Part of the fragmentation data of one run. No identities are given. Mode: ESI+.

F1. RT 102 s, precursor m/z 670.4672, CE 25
vs [above 50% of base peak]: m/z 536.3951; 670.4683
s [15-50%]: m/z 256.2639
m [4-15%]: m/z 402.3211; 119.0860
w [below 4%]: m/z 494.1551; 629.4387; 504.4403; 381.4658; 651.2742; 135.0813; 288.7930; 397.7997; 88.0368; 420.8720; 123.0559; 141.9229; 139.9582

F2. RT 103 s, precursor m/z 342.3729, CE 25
vs [above 50% of base peak]: m/z 342.3732
w [below 4%]: m/z 85.5896; 174.1847

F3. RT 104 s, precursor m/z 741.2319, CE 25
vs [above 50% of base peak]: m/z 741.2329
s [15-50%]: m/z 184.0738
m [4-15%]: m/z 486.4765; 255.8720; 643.8920; 465.7125; 553.9880; 276.3466; 298.2355

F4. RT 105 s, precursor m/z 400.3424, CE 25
vs [above 50% of base peak]: m/z 338.3416
s [15-50%]: m/z 85.0279
m [4-15%]: m/z 88.0752; 382.3687
w [below 4%]: m/z 102.0907

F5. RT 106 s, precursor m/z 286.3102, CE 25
vs [above 50% of base peak]: m/z 286.3105
w [below 4%]: m/z 268.3001

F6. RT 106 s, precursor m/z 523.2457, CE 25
vs [above 50% of base peak]: m/z 184.0735
s [15-50%]: m/z 523.2454; 185.0769
w [below 4%]: m/z 86.0971; 505.3478; 104.1076; 124.9997

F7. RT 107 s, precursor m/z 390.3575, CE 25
vs [above 50% of base peak]: m/z 390.3577
m [4-15%]: m/z 298.3106
w [below 4%]: m/z 166.1072; 86.0609; 342.3365; 145.0419

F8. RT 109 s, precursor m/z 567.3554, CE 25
vs [above 50% of base peak]: m/z 104.1075
s [15-50%]: m/z 508.2825
m [4-15%]: m/z 86.0972; 567.3571
w [below 4%]: m/z 162.9556

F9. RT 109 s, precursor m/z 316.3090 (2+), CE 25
vs [above 50% of base peak]: m/z 492.4753
s [15-50%]: m/z 140.1436; 316.3101; 493.4796
w [below 4%]: m/z 450.4286; 295.2839; 266.8922; 97.4798; 141.1467; 430.1785; 230.9814

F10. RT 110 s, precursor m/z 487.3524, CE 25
vs [above 50% of base peak]: m/z 346.3336
m [4-15%]: m/z 487.3574; 133.1012; 134.1046; 363.3329
w [below 4%]: m/z 80.9813; 366.3152; 76.9745

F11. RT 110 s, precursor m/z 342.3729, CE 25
vs [above 50% of base peak]: m/z 342.3733
w [below 4%]: m/z 283.2632

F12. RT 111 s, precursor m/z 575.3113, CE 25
vs [above 50% of base peak]: m/z 119.0859
m [4-15%]: m/z 133.0648; 263.1280; 192.2249; 425.4877; 220.9523

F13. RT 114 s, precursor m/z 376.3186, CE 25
vs [above 50% of base peak]: m/z 376.3186
w [below 4%]: m/z 238.2965

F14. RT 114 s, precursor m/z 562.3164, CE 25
vs [above 50% of base peak]: m/z 119.0859
m [4-15%]: m/z 133.0648; 263.1280; 531.2780
w [below 4%]: m/z 104.1075; 204.0034; 330.7129

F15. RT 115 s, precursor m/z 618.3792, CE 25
vs [above 50% of base peak]: m/z 88.1127
w [below 4%]: m/z 119.0858; 618.3718; 491.3019; 104.1072

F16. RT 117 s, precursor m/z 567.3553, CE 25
vs [above 50% of base peak]: m/z 104.1075
s [15-50%]: m/z 508.2821; 567.3560
m [4-15%]: m/z 86.0971
w [below 4%]: m/z 162.9555

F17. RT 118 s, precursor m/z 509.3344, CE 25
vs [above 50% of base peak]: m/z 466.2926
s [15-50%]: m/z 509.3355; 368.2869; 448.2828
m [4-15%]: m/z 346.3333; 120.9667
w [below 4%]: m/z 367.2856; 164.0091; 442.1920; 195.0037; 89.0600; 129.0748; 143.9994; 80.9780

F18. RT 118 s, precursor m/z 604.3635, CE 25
vs [above 50% of base peak]: m/z 119.0859; 511.5623; 559.2562; 167.1574
s [15-50%]: m/z 149.1512

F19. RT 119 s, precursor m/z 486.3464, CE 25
vs [above 50% of base peak]: m/z 345.3275
m [4-15%]: m/z 314.3333; 215.0944; 247.9507; 136.8802; 147.9550

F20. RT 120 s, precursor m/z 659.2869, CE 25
vs [above 50% of base peak]: m/z 659.2877
w [below 4%]: m/z 391.1652

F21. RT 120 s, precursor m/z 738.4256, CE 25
vs [above 50% of base peak]: m/z 102.1283
w [below 4%]: m/z 85.1019

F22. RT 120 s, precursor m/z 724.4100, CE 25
vs [above 50% of base peak]: m/z 88.1127

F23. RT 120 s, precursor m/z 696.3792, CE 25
vs [above 50% of base peak]: m/z 581.2444; 637.3046
s [15-50%]: m/z 525.1789
m [4-15%]: m/z 91.0892; 75.9064; 506.4138; 614.5632; 114.1393

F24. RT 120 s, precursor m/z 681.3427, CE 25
vs [above 50% of base peak]: m/z 638.3066; 582.2418
s [15-50%]: m/z 650.9447; 581.2430; 505.8312; 342.6543; 176.8936; 295.9683; 167.0909; 293.8690

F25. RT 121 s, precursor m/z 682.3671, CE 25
vs [above 50% of base peak]: m/z 581.2431; 637.3060
s [15-50%]: m/z 525.1809
m [4-15%]: m/z 393.0856
w [below 4%]: m/z 637.4135; 682.3597; 469.1186; 639.2877; 99.9808; 269.1852; 229.9395; 337.0247; 511.1281; 77.9529

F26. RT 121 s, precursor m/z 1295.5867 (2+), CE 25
vs [above 50% of base peak]: m/z 659.2876
m [4-15%]: m/z 700.3146
w [below 4%]: m/z 660.2908

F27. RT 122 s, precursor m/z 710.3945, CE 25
vs [above 50% of base peak]: m/z 581.2437; 637.3088; 184.0733
s [15-50%]: m/z 443.8926; 320.7565; 384.1148

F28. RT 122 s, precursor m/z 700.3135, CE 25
vs [above 50% of base peak]: m/z 659.2873
m [4-15%]: m/z 700.3204
w [below 4%]: m/z 659.3818

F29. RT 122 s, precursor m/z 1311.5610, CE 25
vs [above 50% of base peak]: m/z 675.2616
m [4-15%]: m/z 75.0288; 104.1074
w [below 4%]: m/z 76.0019

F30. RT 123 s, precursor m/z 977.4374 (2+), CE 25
vs [above 50% of base peak]: m/z 659.2877
s [15-50%]: m/z 660.2913
m [4-15%]: m/z 700.3137; 661.2939
w [below 4%]: m/z 701.3162; 97.4851; 660.1765; 97.4788

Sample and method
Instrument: Thermo Q Exactive Orbitrap
Run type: pooled QC
Method: positive ion mode
Run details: chromatography: Reversed phase; ACQUITY UPLC CSH C18 (150 x 2.1mm,1.7um); material: Renal cancer cells (RCC4)
Title: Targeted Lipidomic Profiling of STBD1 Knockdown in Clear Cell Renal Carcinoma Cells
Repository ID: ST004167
